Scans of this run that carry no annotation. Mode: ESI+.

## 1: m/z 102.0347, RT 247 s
{88.024 ... 100; 79.019 ... 36; 97.029 ... 32; 89.029 ... 4; 78.989 ... 3; 98.030 ... 3; 75.013 ... 3; 80.022 ... 2; 100.030 ... 1}

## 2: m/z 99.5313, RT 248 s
{88.024 ... 100; 94.020 ... 100; 86.997 ... 92; 88.011 ... 81; 89.005 ... 68; 96.008 ... 62; 86.006 ... 60; 82.066 ... 55; 98.018 ... 34; 97.009 ... 32}

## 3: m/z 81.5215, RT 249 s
{79.019 ... 100; 78.995 ... 5}

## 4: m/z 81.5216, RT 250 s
{79.019 ... 100; 79.517 ... 15}

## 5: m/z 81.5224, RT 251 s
{79.019 ... 100; 76.516 ... 39}

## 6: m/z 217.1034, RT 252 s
{217.106 ... 100; 133.959 ... 17; 173.977 ... 15; 109.030 ... 11; 181.136 ... 11; 139.999 ... 10; 161.966 ... 9; 195.076 ... 9; 134.956 ... 8; 176.006 ... 8; 194.995 ... 8; 193.001 ... 7; 154.048 ... 7; 177.788 ... 7; 208.064 ... 7; 132.958 ... 6; 134.890 ... 6; 155.065 ... 6; 169.039 ... 6; 192.985 ... 6; 193.966 ... 5; 178.134 ... 5; 107.029 ... 4; 178.169 ... 4}

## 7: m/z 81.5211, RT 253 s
{79.018 ... 100; 76.515 ... 45; 75.277 ... 11; 76.230 ... 6; 79.519 ... 4}

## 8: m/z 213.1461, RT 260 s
{213.143 ... 100; 195.120 ... 23; 152.952 ... 19; 200.109 ... 17; 209.961 ... 13; 162.004 ... 12; 149.937 ... 12; 83.048 ... 12; 98.977 ... 12; 125.986 ... 12; 163.048 ... 12; 177.017 ... 12; 187.121 ... 12; 190.052 ... 10; 128.986 ... 10; 143.989 ... 10; 166.013 ... 9; 191.972 ... 9; 121.100 ... 8; 177.100 ... 8; 153.938 ... 7; 203.116 ... 7; 208.059 ... 7; 194.009 ... 6; 165.032 ... 6; 190.988 ... 6}

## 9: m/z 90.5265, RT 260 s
{88.024 ... 100; 79.018 ... 36; 87.008 ... 12; 89.026 ... 12; 78.002 ... 10; 85.925 ... 9; 77.012 ... 5}

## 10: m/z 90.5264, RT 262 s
{88.024 ... 100; 79.019 ... 37; 87.006 ... 18; 82.994 ... 7; 79.068 ... 6; 77.997 ... 6}

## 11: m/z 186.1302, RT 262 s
{163.115 ... 100; 140.001 ... 33; 84.960 ... 26; 98.976 ... 23; 186.132 ... 21; 181.121 ... 16; 164.120 ... 15; 103.020 ... 14; 164.031 ... 14; 145.091 ... 13; 162.022 ... 12; 153.045 ... 12; 169.082 ... 12; 145.017 ... 10; 173.990 ... 10; 144.991 ... 10; 121.056 ... 9; 140.997 ... 9; 146.009 ... 8; 162.965 ... 8; 127.100 ... 8; 143.999 ... 8; 158.010 ... 8; 168.919 ... 7; 142.991 ... 5; 181.002 ... 5; 84.080 ... 4}

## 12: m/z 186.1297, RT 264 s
{163.112 ... 100; 164.029 ... 62; 186.126 ... 41; 98.980 ... 39; 127.092 ... 32; 145.100 ... 30; 158.009 ... 29; 107.049 ... 23; 136.956 ... 23; 166.069 ... 23; 123.116 ... 22; 160.048 ... 21; 169.158 ... 21; 163.014 ... 20; 75.025 ... 19; 144.995 ... 19; 119.977 ... 18; 141.088 ... 18; 93.028 ... 16; 142.073 ... 16; 149.094 ... 16; 145.925 ... 15; 162.007 ... 15; 98.020 ... 14; 165.007 ... 13; 176.025 ... 13; 117.070 ... 13; 134.993 ... 13}

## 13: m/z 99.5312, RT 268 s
{87.003 ... 100; 96.008 ... 61; 77.998 ... 49; 98.023 ... 22}

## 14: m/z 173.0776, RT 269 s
{173.078 ... 100; 132.005 ... 34; 150.014 ... 27; 142.055 ... 9; 116.002 ... 9; 137.047 ... 9; 154.971 ... 8; 149.942 ... 7; 161.067 ... 7; 117.070 ... 6; 167.011 ... 6; 131.952 ... 6; 148.979 ... 5; 150.971 ... 5}

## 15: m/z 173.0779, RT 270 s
{173.078 ... 100; 150.008 ... 11; 131.927 ... 10; 153.957 ... 9; 150.970 ... 6; 155.979 ... 6; 167.966 ... 6; 132.004 ... 5; 139.017 ... 5; 164.086 ... 5; 84.963 ... 4; 130.057 ... 4; 157.108 ... 4; 149.959 ... 4}

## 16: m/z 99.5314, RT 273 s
{87.005 ... 100; 96.009 ... 86; 90.019 ... 60; 85.918 ... 54; 88.002 ... 52; 88.024 ... 43}

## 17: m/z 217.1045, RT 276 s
{217.102 ... 100; 194.986 ... 14; 158.012 ... 12; 174.969 ... 10; 172.106 ... 9; 176.998 ... 9; 143.941 ... 7; 192.996 ... 7; 174.854 ... 7; 193.996 ... 7; 80.947 ... 6; 144.919 ... 6; 163.039 ... 6; 201.084 ... 6; 193.045 ... 5; 176.011 ... 5; 187.121 ... 5}

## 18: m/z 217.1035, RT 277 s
{217.102 ... 100; 214.949 ... 12; 181.129 ... 11; 140.998 ... 10; 180.984 ... 10; 212.997 ... 9; 119.003 ... 8; 116.985 ... 7; 163.078 ... 7; 192.979 ... 7; 192.999 ... 7; 194.983 ... 7; 210.989 ... 7; 177.004 ... 7; 97.994 ... 6; 153.020 ... 6; 174.982 ... 6; 207.104 ... 6; 175.029 ... 6; 198.041 ... 6; 157.126 ... 6; 140.001 ... 5; 211.192 ... 5; 132.975 ... 5; 159.007 ... 5; 133.931 ... 4}

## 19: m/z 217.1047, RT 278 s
{217.102 ... 100; 194.983 ... 13; 196.988 ... 11; 134.969 ... 11; 177.012 ... 9; 201.154 ... 9; 176.950 ... 8; 180.977 ... 8; 165.093 ... 6; 173.986 ... 6; 158.012 ... 6; 116.004 ... 5}

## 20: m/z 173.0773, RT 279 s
{173.077 ... 100; 150.071 ... 18; 131.927 ... 11; 150.014 ... 11; 99.009 ... 10; 143.051 ... 10; 153.978 ... 9; 167.958 ... 8; 152.166 ... 8; 131.998 ... 8; 158.994 ... 7; 79.021 ... 7; 135.942 ... 7; 149.944 ... 6; 131.949 ... 5; 155.972 ... 5; 149.964 ... 5; 154.967 ... 5; 160.062 ... 5; 131.069 ... 5; 88.020 ... 4; 155.139 ... 3}

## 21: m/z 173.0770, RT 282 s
{173.078 ... 100; 131.929 ... 32; 132.001 ... 15; 149.936 ... 11; 136.946 ... 11; 112.117 ... 10; 115.109 ... 10; 144.989 ... 10; 142.953 ... 10; 150.009 ... 9; 125.965 ... 8; 132.886 ... 7; 137.092 ... 7; 155.973 ... 7; 131.949 ... 6; 133.995 ... 5}

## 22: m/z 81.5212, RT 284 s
{79.018 ... 100; 76.517 ... 31; 75.017 ... 12}

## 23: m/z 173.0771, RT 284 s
{173.076 ... 100; 132.002 ... 18; 133.931 ... 10; 74.929 ... 7; 131.930 ... 7; 145.066 ... 7; 104.007 ... 7; 167.968 ... 7; 149.939 ... 6; 155.111 ... 6; 84.949 ... 6; 98.057 ... 5; 146.995 ... 5; 155.975 ... 4; 126.023 ... 3}

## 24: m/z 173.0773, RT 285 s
{173.079 ... 100; 150.014 ... 29; 150.963 ... 13; 151.066 ... 13; 111.114 ... 12; 98.984 ... 11; 153.958 ... 11; 139.113 ... 10; 149.002 ... 10; 132.001 ... 10; 149.937 ... 10; 155.972 ... 10; 167.957 ... 9; 152.022 ... 9; 161.056 ... 7; 154.984 ... 6; 157.001 ... 5}

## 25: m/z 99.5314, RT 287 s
{87.006 ... 100; 96.012 ... 64; 97.010 ... 15}

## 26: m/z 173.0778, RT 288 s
{173.076 ... 100; 150.015 ... 22; 157.124 ... 12; 149.938 ... 11; 128.106 ... 9; 131.998 ... 9; 131.929 ... 7; 142.971 ... 7; 163.969 ... 7; 170.060 ... 7; 130.988 ... 7; 111.984 ... 6; 132.983 ... 6; 142.033 ... 6; 113.963 ... 5; 109.101 ... 5; 159.007 ... 5}

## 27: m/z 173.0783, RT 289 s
{173.081 ... 100; 131.925 ... 20; 150.015 ... 15; 149.935 ... 11; 147.986 ... 8; 155.971 ... 8; 163.072 ... 8; 132.953 ... 7; 167.968 ... 7; 97.989 ... 7; 149.010 ... 7; 168.996 ... 6}

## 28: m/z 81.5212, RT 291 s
{79.020 ... 100; 76.516 ... 22; 80.019 ... 13}

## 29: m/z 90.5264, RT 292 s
{88.023 ... 100; 87.005 ... 48; 79.017 ... 43; 88.006 ... 24; 82.013 ... 20; 77.013 ... 11}

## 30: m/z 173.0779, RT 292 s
{173.078 ... 100; 150.012 ... 21; 131.927 ... 11; 155.981 ... 10; 130.993 ... 8; 107.013 ... 8; 126.925 ... 7; 111.987 ... 7; 132.001 ... 7; 167.019 ... 5; 131.153 ... 4}

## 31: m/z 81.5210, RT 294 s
{79.019 ... 100; 76.517 ... 46}

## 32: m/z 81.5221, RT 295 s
{79.018 ... 100; 76.516 ... 93; 80.019 ... 12}

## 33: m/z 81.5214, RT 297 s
{79.019 ... 100; 76.516 ... 43}

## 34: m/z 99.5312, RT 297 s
{87.006 ... 100; 96.010 ... 55; 88.024 ... 52; 90.949 ... 40; 79.001 ... 26; 77.997 ... 24; 90.986 ... 10}

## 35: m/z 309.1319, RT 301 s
{309.128 ... 100; 244.080 ... 15; 291.205 ... 15; 121.104 ... 14; 218.948 ... 14; 153.068 ... 13; 307.179 ... 13; 125.024 ... 12; 125.094 ... 11; 161.097 ... 11; 185.089 ... 11; 250.144 ... 11; 167.141 ... 10; 188.020 ... 10; 206.925 ... 9; 245.219 ... 9; 266.919 ... 9; 290.105 ... 9; 83.086 ... 9; 264.990 ... 9; 305.925 ... 9; 118.940 ... 8; 265.252 ... 8; 267.066 ... 8; 181.086 ... 7; 277.217 ... 7; 293.177 ... 6; 274.087 ... 6}

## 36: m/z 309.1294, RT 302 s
{309.133 ... 100; 95.980 ... 15; 204.964 ... 14; 287.054 ... 14; 247.054 ... 13; 256.003 ... 13; 246.898 ... 12; 290.082 ... 12; 99.044 ... 11; 109.100 ... 11; 163.148 ... 11; 177.161 ... 11; 98.977 ... 10; 143.107 ... 10; 291.250 ... 10; 293.176 ... 10; 277.007 ... 10; 267.004 ... 10; 228.198 ... 9; 245.213 ... 9; 257.001 ... 8; 75.980 ... 8; 257.990 ... 8; 171.016 ... 7; 281.003 ... 7; 172.013 ... 6; 193.083 ... 6; 274.079 ... 6}

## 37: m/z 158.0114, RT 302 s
{141.072 ... 100; 126.039 ... 94; 98.973 ... 87; 139.054 ... 84; 131.032 ... 81; 156.167 ... 78; 140.995 ... 69; 116.981 ... 66; 99.905 ... 47}

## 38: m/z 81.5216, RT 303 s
{79.018 ... 100; 79.521 ... 26; 76.385 ... 7}

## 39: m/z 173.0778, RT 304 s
{173.076 ... 100; 87.046 ... 15; 167.015 ... 13; 98.967 ... 13; 132.002 ... 12; 149.940 ... 11; 113.962 ... 10; 155.973 ... 10; 149.977 ... 9; 156.064 ... 8; 131.011 ... 6; 170.060 ... 6}

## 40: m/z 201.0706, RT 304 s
{201.072 ... 100; 177.970 ... 21; 159.945 ... 18; 199.024 ... 18; 140.002 ... 17; 98.976 ... 16; 167.105 ... 16; 160.967 ... 13; 157.995 ... 13; 162.005 ... 12; 158.961 ... 11; 87.031 ... 11; 102.052 ... 11; 105.034 ... 11; 114.970 ... 10; 117.091 ... 10; 81.071 ... 9; 116.987 ... 9; 177.002 ... 8; 138.144 ... 8; 176.970 ... 6}

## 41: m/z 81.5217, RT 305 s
{79.018 ... 100; 78.966 ... 12; 76.517 ... 9; 79.231 ... 7}

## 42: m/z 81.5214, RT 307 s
{79.019 ... 100; 76.514 ... 28; 79.520 ... 25}

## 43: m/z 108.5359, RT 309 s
{87.004 ... 100; 94.028 ... 52; 100.024 ... 45; 98.003 ... 43; 77.999 ... 41; 86.006 ... 35}

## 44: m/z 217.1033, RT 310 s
{217.102 ... 100; 192.986 ... 10; 203.149 ... 10; 174.998 ... 10; 175.992 ... 9; 202.135 ... 9; 195.017 ... 8; 152.999 ... 8; 194.983 ... 7; 162.954 ... 7; 150.967 ... 6; 201.141 ... 6; 98.976 ... 6; 155.967 ... 6; 149.010 ... 6; 99.044 ... 5; 133.927 ... 5; 199.049 ... 5; 170.980 ... 4}

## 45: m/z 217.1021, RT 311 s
{217.106 ... 100; 133.928 ... 18; 170.983 ... 18; 80.943 ... 17; 158.005 ... 14; 201.932 ... 14; 215.123 ... 14; 195.021 ... 13; 140.003 ... 12; 191.101 ... 11; 176.952 ... 9; 181.115 ... 9; 159.001 ... 9; 177.007 ... 8; 150.973 ... 8; 203.123 ... 8; 172.008 ... 7; 98.972 ... 7; 173.113 ... 7; 175.942 ... 7; 176.974 ... 7; 202.136 ... 7; 194.952 ... 7; 91.051 ... 5; 199.806 ... 5}

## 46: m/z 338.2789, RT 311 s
{338.281 ... 100; 226.152 ... 28; 298.952 ... 9; 137.108 ... 9; 297.028 ... 7; 132.991 ... 6; 142.085 ... 5; 171.141 ... 5; 210.981 ... 5; 274.897 ... 5; 320.283 ... 5; 274.853 ... 5; 285.075 ... 5; 152.067 ... 5; 161.003 ... 4; 186.875 ... 4; 279.033 ... 4; 135.002 ... 4; 144.005 ... 4; 208.139 ... 4; 237.079 ... 4; 244.950 ... 4; 336.204 ... 4; 166.131 ... 3; 299.083 ... 3; 275.116 ... 3; 220.964 ... 3; 267.195 ... 3}

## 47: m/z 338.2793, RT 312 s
{338.278 ... 100; 226.161 ... 15; 166.130 ... 5; 198.123 ... 5; 287.115 ... 5; 295.012 ... 4; 151.076 ... 4; 299.018 ... 4; 177.058 ... 4; 229.076 ... 4; 286.142 ... 4; 274.935 ... 4; 146.942 ... 3; 154.133 ... 3; 227.160 ... 3; 294.032 ... 3; 117.090 ... 3; 199.974 ... 3; 209.145 ... 3; 159.079 ... 3; 109.969 ... 3; 170.104 ... 3; 136.921 ... 3; 178.931 ... 3; 192.959 ... 3; 236.927 ... 3; 270.884 ... 3; 300.934 ... 3}

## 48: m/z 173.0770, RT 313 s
{173.080 ... 100; 150.016 ... 12; 97.992 ... 10; 132.957 ... 9; 131.930 ... 8; 130.992 ... 7; 163.024 ... 7; 149.942 ... 6; 155.975 ... 6; 132.000 ... 6; 166.048 ... 6; 150.950 ... 6; 114.964 ... 5; 130.057 ... 4}

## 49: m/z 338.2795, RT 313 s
{338.282 ... 100; 226.154 ... 19; 314.126 ... 10; 316.083 ... 9; 228.197 ... 8; 260.937 ... 7; 321.962 ... 7; 237.080 ... 6; 297.139 ... 6; 90.977 ... 6; 222.936 ... 6; 142.099 ... 6; 159.007 ... 6; 162.921 ... 6; 199.928 ... 6; 268.881 ... 6; 128.125 ... 5; 80.949 ... 5; 185.093 ... 5; 215.904 ... 5; 288.031 ... 5; 194.989 ... 5; 278.001 ... 5; 140.120 ... 5; 155.066 ... 5; 295.043 ... 5; 163.148 ... 4; 227.150 ... 4}

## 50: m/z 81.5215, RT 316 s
{79.019 ... 100; 76.517 ... 32; 79.070 ... 14}

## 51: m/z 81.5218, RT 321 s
{79.019 ... 100; 76.513 ... 4}

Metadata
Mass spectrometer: maXis
Sample: run type: blank
Project: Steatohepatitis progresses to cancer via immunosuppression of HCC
